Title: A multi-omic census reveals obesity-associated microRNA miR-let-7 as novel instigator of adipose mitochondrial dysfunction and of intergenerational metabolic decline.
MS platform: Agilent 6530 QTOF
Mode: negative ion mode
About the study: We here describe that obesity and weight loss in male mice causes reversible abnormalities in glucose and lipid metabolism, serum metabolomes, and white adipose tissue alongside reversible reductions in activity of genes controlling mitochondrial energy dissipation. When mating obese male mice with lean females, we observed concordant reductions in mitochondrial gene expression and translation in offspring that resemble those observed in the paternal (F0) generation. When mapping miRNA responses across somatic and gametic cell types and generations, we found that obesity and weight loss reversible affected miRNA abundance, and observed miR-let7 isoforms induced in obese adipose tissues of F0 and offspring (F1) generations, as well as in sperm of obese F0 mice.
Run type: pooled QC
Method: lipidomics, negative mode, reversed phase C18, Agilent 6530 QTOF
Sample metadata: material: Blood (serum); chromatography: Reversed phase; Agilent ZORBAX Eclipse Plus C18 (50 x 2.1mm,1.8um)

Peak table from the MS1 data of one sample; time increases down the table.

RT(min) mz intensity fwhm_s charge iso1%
1.62 159.977 2.1e3 20 - -
1.62 709.020 1.1e3 25 - -
1.63 566.379 2.2e3 8 1 42
1.63 382.292 1.4e3 7 - -
1.63 475.216 1.2e3 7 - -
1.63 731.436 1.2e3 7 - -
1.64 250.187 2.3e3 6 - -
1.64 401.134 1.8e3 31 1 27
1.64 132.867 1.6e3 25 - -
1.64 337.220 1.3e3 9 - -
1.64 379.246 1.2e3 9 - -
1.64 282.250 1.1e3 56 - -
1.65 397.226 1.3e3 14 - -
1.66 389.192 1.9e3 13 - -
1.66 171.135 1.3e3 9 - -
1.67 213.185 2.0e3 6 - -
1.67 621.001 1.4e3 25 - -
1.67 594.371 1.2e3 8 - -
1.68 101.002 1.8e3 25 - -
1.68 255.012 1.2e3 29 - -
1.69 358.995 1.5e3 3 - -
1.70 283.035 1.5e3 10 - -
1.70 195.083 1.4e3 4 - -
1.71 311.168 1.2e3 8 - -
1.73 421.156 3.1e3 25 - -
1.73 217.122 2.2e3 8 - -
1.73 221.014 1.7e3 4 - -
1.74 253.030 1.2e3 2 - -
1.74 376.099 2.0e3 5 - -
1.74 292.022 1.6e3 5 - -
1.74 342.271 1.3e3 6 - -
1.75 309.176 2.6e3 26 - -
1.75 423.270 1.6e3 7 - -
1.76 197.963 2.0e3 21 - -
1.76 423.149 1.9e3 14 - -
1.76 687.411 1.3e3 10 1 51
1.77 541.317 2.3e3 17 1 43
1.77 680.413 1.2e3 4 - -
1.78 174.002 2.4e3 24 - -
1.79 233.026 2.0e3 30 - -
1.79 430.157 1.4e3 29 - -
1.79 358.996 1.3e3 7 - -
1.79 422.143 1.5e3 32 - -
1.79 551.035 1.2e3 4 - -
1.80 305.214 1.6e3 22 - -
1.81 415.305 1.6e3 21 - -
1.81 219.003 1.5e3 13 - -
1.81 121.033 1.2e3 5 - -
1.81 680.400 1.1e3 6 - -
1.82 225.005 2.6e3 35 - -
1.82 155.000 1.9e3 11 - -
1.83 234.975 2.0e3 11 - -
1.83 269.089 1.7e3 11 - -
1.84 275.200 3.2e3 6 1 24
1.84 283.032 1.8e3 24 - -
1.84 422.135 1.5e3 2 - -
1.84 303.000 1.3e3 12 - -
1.84 357.204 1.2e3 4 - -
1.84 249.976 1.1e3 6 - -
1.84 636.349 3.2e3 7 1 40
1.84 358.295 3.0e3 6 - -
1.84 475.210 2.8e3 15 1 32
1.84 335.034 1.7e3 12 - -
1.84 202.029 1.4e3 13 - -
1.84 375.178 1.4e3 24 - -
1.85 221.023 2.6e3 7 - -
1.85 822.371 2.5e3 11 1 50
1.85 829.391 1.6e3 12 - -
1.85 910.389 1.6e3 12 - -
1.85 138.020 1.5e3 18 - -
1.85 559.337 1.4e3 6 - -
1.86 1269.744 2.4e3 7 1 74
1.86 642.394 2.4e3 8 - -
1.86 463.285 2.2e3 6 1 27
1.86 181.007 1.8e3 21 - -
1.86 337.233 1.5e3 7 - -
1.86 172.031 1.3e3 12 - -
1.86 239.064 1.2e3 4 - -
1.86 1351.749 1.1e3 7 - -
1.87 1187.743 3.3e3 6 1 63
1.87 389.283 2.6e3 5 - -
1.87 292.026 2.3e3 13 - -
1.87 568.359 2.1e3 8 - -
1.87 301.005 2.0e3 8 - -
1.87 612.384 1.9e3 9 - -
1.87 557.329 1.1e3 14 - -
1.87 640.346 1.1e3 10 - -
1.87 359.296 1.1e3 7 - -
1.88 828.388 3.0e3 11 - -
1.88 419.254 1.3e3 10 - -
1.88 501.258 1.2e3 7 - -
1.88 431.179 1.1e3 6 - -
1.89 195.084 1.7e3 18 - -
1.89 217.162 1.2e3 3 - -
1.89 560.332 1.6e3 10 - -
1.90 333.203 2.4e3 5 - -
1.90 904.372 1.9e3 13 - -
1.90 643.389 1.7e3 9 1 48
1.90 762.356 1.4e3 9 - -
1.90 240.975 1.3e3 23 - -
